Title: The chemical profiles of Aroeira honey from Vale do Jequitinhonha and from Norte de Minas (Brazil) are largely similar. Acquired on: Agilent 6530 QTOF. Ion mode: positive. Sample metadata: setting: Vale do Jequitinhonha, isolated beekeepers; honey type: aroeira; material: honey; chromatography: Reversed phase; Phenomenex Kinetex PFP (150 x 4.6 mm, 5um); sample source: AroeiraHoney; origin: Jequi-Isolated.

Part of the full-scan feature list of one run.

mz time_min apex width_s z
110.033 2.47 4.5e3 6 -
146.023 2.47 3.2e3 4 -
241.071 2.48 1.8e4 5 1
115.039 2.48 1.8e4 5 1
473.127 2.48 1.5e4 4 1
223.061 2.48 9.1e3 5 1
170.997 2.48 8.4e3 5 -
274.108 2.48 7.8e3 5 -
211.061 2.48 6.2e3 5 -
247.082 2.48 4.9e3 6 -
491.137 2.48 4.5e3 6 1
107.049 2.48 4.5e3 5 -
635.179 2.48 4.3e3 6 1
468.172 2.48 4.3e3 5 -
113.070 2.48 4.1e3 5 -
155.028 2.48 4.0e3 4 -
177.055 2.48 3.7e3 5 -
238.071 2.48 3.6e3 5 -
101.023 2.48 3.1e3 5 -
145.050 2.49 6.3e4 5 1
271.082 2.49 2.9e4 6 -
289.092 2.49 2.2e4 5 1
325.114 2.49 1.5e4 6 1
264.108 2.49 1.4e4 4 1
181.050 2.49 1.1e4 5 1
123.044 2.49 9.9e3 5 1
151.039 2.49 9.3e3 5 1
199.060 2.49 9.1e3 7 -
235.060 2.49 8.0e3 5 1
256.082 2.49 6.5e3 6 1
165.055 2.49 6.4e3 5 -
207.065 2.49 5.7e3 4 -
180.086 2.49 5.4e3 5 -
307.103 2.49 5.3e3 5 -
169.050 2.49 5.1e3 7 -
135.044 2.49 5.0e3 6 -
125.023 2.49 4.4e3 7 -
282.114 2.49 4.3e3 6 -
137.060 2.49 3.7e3 6 -
195.065 2.49 3.7e3 4 -
208.062 2.49 3.4e3 5 -
127.039 2.50 1.4e5 6 1
109.029 2.50 4.7e4 8 -
433.135 2.50 4.2e4 4 1
360.150 2.50 3.4e4 5 1
253.071 2.50 2.4e4 5 1
415.124 2.50 2.0e4 4 1
451.144 2.50 1.3e4 4 1
163.060 2.50 8.8e3 6 -
595.187 2.50 8.7e3 4 1
229.071 2.50 7.8e3 6 -
193.050 2.50 6.3e3 6 1
139.039 2.50 6.0e3 5 -
163.039 2.50 5.0e3 4 -
149.060 2.50 4.2e3 4 -
153.055 2.50 3.7e3 6 -
189.055 2.50 3.5e3 4 -
403.124 2.50 3.1e3 4 -
577.177 2.50 1.4e4 4 1
397.113 2.50 5.0e3 4 1
246.097 2.50 3.7e3 6 -
259.083 2.50 3.7e3 4 -
739.229 2.51 6.0e3 5 1
471.183 2.52 2.0e4 4 1
707.221 2.52 1.4e4 3 1
278.124 2.52 5.1e3 6 -
687.177 2.52 3.5e3 5 1
276.109 2.52 3.1e3 5 -
116.107 2.52 3.1e3 4 -
671.201 2.53 5.2e4 8 1
128.071 2.53 3.3e4 4 1
995.306 2.53 7.7e3 5 1
666.245 2.53 3.8e3 8 -
146.081 2.54 3.9e5 4 1
833.253 2.54 1.4e4 8 1
101.079 2.54 1.1e4 4 1
1157.359 2.55 3.8e3 5 1
328.107 2.57 8.6e3 4 -
614.181 2.57 6.4e3 5 2
185.042 2.57 5.8e3 4 -
244.064 2.57 5.2e3 4 -
435.136 2.57 5.1e3 4 2
1013.317 2.57 5.0e3 9 1
200.044 2.57 4.5e3 3 -
374.166 2.57 4.2e3 7 -
522.202 2.57 3.9e3 4 1
349.073 2.57 3.7e3 3 -
338.156 2.57 3.5e3 6 -
1019.313 2.57 3.3e3 9 2
397.043 2.57 3.2e3 4 -
443.124 2.58 3.7e4 4 2
695.208 2.58 1.1e4 4 2
451.111 2.58 8.0e3 4 2
416.167 2.58 5.1e3 4 1
310.098 2.58 5.0e3 3 -
486.182 2.58 4.4e3 19 -
703.195 2.58 4.1e3 4 2
337.110 2.58 4.0e3 5 -
687.209 2.58 3.8e3 2 -
460.155 2.58 3.0e3 4 -
160.097 2.59 6.1e4 3 1
258.110 2.59 1.4e4 8 -
851.264 2.59 1.3e4 9 1
420.164 2.59 4.1e3 5 -
277.091 2.59 3.7e3 2 -
335.093 2.59 3.2e3 4 -
129.066 2.59 3.1e3 3 -
543.132 2.60 1.9e4 13 -
768.747 2.60 5.8e3 8 -
785.223 2.60 4.4e3 9 2
1037.307 2.61 6.4e3 5 -
118.087 2.61 5.4e4 4 1
620.241 2.63 2.5e5 3 1
116.071 2.63 1.2e5 4 1
707.221 2.63 7.1e3 4 1
1028.318 2.64 1.5e4 6 2
1036.305 2.64 1.1e4 5 2
709.198 2.64 7.3e3 9 1
1020.328 2.64 6.5e3 6 2
768.245 2.64 6.2e3 8 1
1280.400 2.64 4.7e3 6 2
1037.808 2.64 4.0e3 5 -
527.159 2.65 3.7e5 13 1
776.234 2.65 3.6e4 7 2
784.222 2.65 1.2e4 7 2
544.135 2.65 4.2e3 12 -
1109.344 2.66 1.4e4 4 2
1031.326 2.66 7.1e3 7 1
782.293 2.66 6.7e3 4 1
296.125 2.66 6.5e3 5 1
1117.332 2.66 6.2e3 4 2
532.136 2.66 5.3e3 11 -
1361.427 2.66 3.3e3 4 2
1101.354 2.66 3.3e3 4 2
857.261 2.66 2.0e4 4 2
865.246 2.66 7.9e3 4 2
849.269 2.66 4.2e3 4 2
1198.358 2.66 3.8e3 3 2
871.251 2.66 3.8e3 4 1
946.274 2.66 3.5e3 3 2
282.109 2.66 3.2e3 3 -
689.212 2.67 1.1e5 4 1
605.176 2.67 2.0e4 3 2
1190.372 2.67 8.0e3 3 2
938.286 2.67 7.8e3 4 2
705.186 2.67 7.0e3 4 1
516.161 2.67 5.3e3 11 1
613.162 2.67 4.7e3 5 2
686.202 2.67 4.7e3 3 2
414.151 2.67 4.2e3 3 -
597.187 2.67 3.8e3 4 2
324.129 2.67 3.6e3 3 -
439.143 2.67 3.2e3 3 -
497.148 2.68 2.4e4 3 1
353.092 2.68 1.4e4 4 -
263.060 2.68 6.0e3 8 2
216.123 2.68 5.3e3 5 -
316.114 2.68 4.8e3 3 -
439.054 2.68 3.2e3 8 -
524.150 2.69 3.0e4 12 2
529.161 2.69 1.9e4 14 1
168.065 2.69 1.6e4 3 1
326.134 2.69 5.4e3 3 -
234.135 2.69 4.6e3 3 -
247.040 2.69 3.5e3 14 -
272.066 2.70 3.1e4 9 2
128.071 2.70 1.2e4 6 -
559.095 2.70 6.7e3 6 1
516.664 2.70 3.3e3 6 -
138.055 2.71 5.0e5 3 1
260.113 2.71 2.6e5 5 1
278.124 2.71 7.7e4 5 1
443.124 2.71 2.2e4 7 2
232.121 2.71 1.0e4 7 -
214.108 2.71 6.8e3 8 1
182.034 2.71 5.8e3 15 -
277.001 2.71 5.4e3 10 1
259.040 2.71 4.3e3 15 -
242.103 2.72 1.3e4 6 -
362.097 2.72 1.2e4 8 2
214.107 2.72 7.5e3 6 1
547.145 2.72 5.6e3 10 -
300.110 2.72 3.6e3 3 -
261.028 2.72 3.1e3 10 -
191.039 2.72 1.5e4 12 2
130.086 2.72 3.4e3 3 -
203.053 2.73 4.2e4 26 -
281.071 2.73 1.1e4 8 2
200.044 2.73 7.0e3 11 2
201.007 2.73 4.8e3 13 -
349.072 2.73 4.6e3 13 -
337.022 2.73 3.1e3 10 -
366.109 2.74 4.0e4 17 1
381.080 2.74 1.4e4 13 -
110.975 2.74 1.0e4 25 -
158.997 2.74 6.4e3 18 -
579.101 2.74 4.0e3 12 1
270.967 2.74 3.8e3 22 -
143.019 2.74 3.6e3 17 -
170.997 2.75 7.8e3 19 -
